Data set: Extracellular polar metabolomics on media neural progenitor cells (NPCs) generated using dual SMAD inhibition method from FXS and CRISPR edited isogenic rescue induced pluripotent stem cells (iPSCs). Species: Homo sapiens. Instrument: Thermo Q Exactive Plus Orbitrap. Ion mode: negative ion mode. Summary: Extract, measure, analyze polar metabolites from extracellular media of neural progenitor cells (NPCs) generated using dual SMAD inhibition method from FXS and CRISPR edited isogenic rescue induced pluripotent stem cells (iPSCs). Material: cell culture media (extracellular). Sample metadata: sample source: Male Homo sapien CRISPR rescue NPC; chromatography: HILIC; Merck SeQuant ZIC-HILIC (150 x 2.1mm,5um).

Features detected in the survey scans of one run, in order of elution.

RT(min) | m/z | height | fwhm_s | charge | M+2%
2.37 | 215.092 | 1.5e5 | 7 | - | -
2.37 | 94.040 | 1.3e5 | 6 | - | -
2.37 | 147.030 | 1.2e5 | 12 | - | -
2.37 | 172.070 | 9.3e4 | 14 | - | -
2.37 | 79.029 | 8.9e4 | 9 | - | -
2.37 | 170.046 | 8.9e4 | 17 | - | -
2.37 | 187.097 | 8.6e4 | 32 | - | -
2.37 | 111.044 | 8.2e4 | 20 | - | -
2.37 | 172.051 | 8.2e4 | 7 | - | -
2.37 | 115.029 | 7.8e4 | 6 | - | -
2.37 | 197.082 | 7.7e4 | 7 | - | -
2.37 | 119.043 | 7.2e4 | 9 | - | -
2.37 | 220.084 | 7.0e4 | 4 | - | -
2.37 | 447.130 | 6.4e4 | 7 | 1 | -
2.37 | 379.140 | 1.2e5 | 4 | 1 | -
2.39 | 189.066 | 2.1e5 | 6 | - | -
2.39 | 192.077 | 7.6e4 | 7 | - | -
2.42 | 115.075 | 5.7e5 | 9 | - | -
2.42 | 120.065 | 5.1e5 | 85 | - | -
2.42 | 157.086 | 1.6e5 | 11 | - | -
2.42 | 156.943 | 7.2e4 | 12 | - | -
2.44 | 120.895 | 2.5e5 | 7 | - | -
2.44 | 118.897 | 1.5e5 | 9 | - | -
2.44 | 271.923 | 9.8e4 | 10 | - | -
2.44 | 121.003 | 9.4e4 | 6 | - | -
2.44 | 273.920 | 5.8e4 | 9 | - | -
2.46 | 138.066 | 6.4e5 | 6 | - | -
2.46 | 108.055 | 5.9e5 | 4 | - | -
2.46 | 116.900 | 2.8e5 | 9 | - | -
2.46 | 116.865 | 2.5e5 | 9 | - | -
2.46 | 162.885 | 2.4e5 | 9 | - | -
2.46 | 160.888 | 2.2e5 | 7 | - | -
2.46 | 221.068 | 1.0e5 | 4 | - | -
2.46 | 316.943 | 7.1e4 | 4 | - | -
2.46 | 526.647 | 6.9e4 | 13 | - | -
2.49 | 116.946 | 4.3e5 | 6 | - | -
2.49 | 118.944 | 4.1e5 | 6 | - | -
2.49 | 228.089 | 2.8e5 | 4 | - | -
2.49 | 222.849 | 2.0e5 | 8 | - | -
2.49 | 97.180 | 1.6e5 | 7 | - | -
2.49 | 160.962 | 1.3e5 | 8 | - | -
2.49 | 514.285 | 1.0e5 | 4 | - | -
2.49 | 220.084 | 9.5e4 | 6 | - | -
2.49 | 534.661 | 9.3e4 | 16 | - | -
2.49 | 260.822 | 8.8e4 | 13 | - | -
2.49 | 234.099 | 7.2e4 | 4 | - | -
2.49 | 472.819 | 6.4e4 | 16 | 1 | -
2.51 | 218.855 | 3.8e5 | 14 | - | -
2.51 | 220.852 | 3.7e5 | 15 | - | -
2.51 | 510.669 | 2.8e5 | 13 | - | -
2.51 | 325.802 | 2.8e5 | 7 | - | -
2.51 | 508.672 | 2.2e5 | 13 | - | -
2.51 | 412.840 | 1.9e5 | 20 | - | -
2.51 | 116.893 | 1.8e5 | 7 | - | -
2.51 | 346.780 | 1.8e5 | 6 | - | -
2.51 | 225.897 | 1.5e5 | 16 | - | -
2.51 | 348.777 | 1.5e5 | 4 | - | -
2.51 | 120.943 | 1.4e5 | 8 | - | -
2.51 | 694.556 | 6.6e4 | 14 | 1 | -
2.53 | 110.898 | 5.2e5 | 13 | - | -
2.53 | 162.886 | 5.1e5 | 7 | - | -
2.53 | 118.945 | 4.3e5 | 4 | - | -
2.53 | 118.893 | 2.8e5 | 14 | - | -
2.53 | 155.946 | 2.2e5 | 53 | - | -
2.53 | 530.666 | 1.1e5 | 14 | - | -
2.53 | 506.675 | 6.9e4 | 14 | - | -
2.54 | 512.666 | 2.7e5 | 11 | 1 | 47
2.56 | 99.007 | 6.0e5 | 13 | - | -
2.56 | 118.861 | 5.2e5 | 11 | - | -
2.56 | 330.790 | 4.6e5 | 9 | - | -
2.56 | 334.862 | 2.5e5 | 13 | - | -
2.56 | 96.921 | 1.8e5 | 17 | - | -
2.56 | 151.039 | 1.7e5 | 36 | - | -
2.56 | 97.181 | 1.7e5 | 10 | - | -
2.56 | 112.076 | 1.0e5 | 6 | - | -
2.56 | 224.013 | 8.8e4 | 14 | - | -
2.56 | 392.864 | 8.0e4 | 4 | - | -
2.56 | 344.783 | 7.8e4 | 4 | - | -
2.56 | 354.959 | 7.1e4 | 4 | - | -
2.56 | 294.112 | 6.4e4 | 4 | - | -
2.58 | 180.033 | 7.1e5 | 24 | - | -
2.58 | 162.887 | 4.4e5 | 10 | - | -
2.58 | 162.826 | 1.4e5 | 11 | - | -
2.58 | 532.664 | 1.1e5 | 16 | - | -
2.58 | 314.946 | 6.6e4 | 4 | - | -
2.58 | 492.814 | 6.2e4 | 14 | - | -
2.58 | 239.989 | 5.8e4 | 4 | - | -
2.59 | 406.736 | 7.1e4 | 16 | - | -
2.60 | 336.859 | 4.1e5 | 10 | 1 | 31
2.60 | 148.062 | 2.7e5 | 6 | - | -
2.60 | 116.914 | 2.6e5 | 16 | - | -
2.60 | 118.912 | 2.5e5 | 16 | - | -
2.60 | 113.034 | 2.3e5 | 6 | - | -
2.60 | 142.050 | 1.7e5 | 41 | - | -
2.60 | 118.918 | 1.7e5 | 13 | - | -
2.60 | 232.084 | 1.6e5 | 5 | - | -
2.60 | 146.024 | 1.5e5 | 37 | - | -
2.60 | 144.030 | 1.2e5 | 8 | - | -
2.60 | 312.223 | 1.1e5 | 10 | - | -
2.60 | 166.050 | 1.1e5 | 6 | - | -
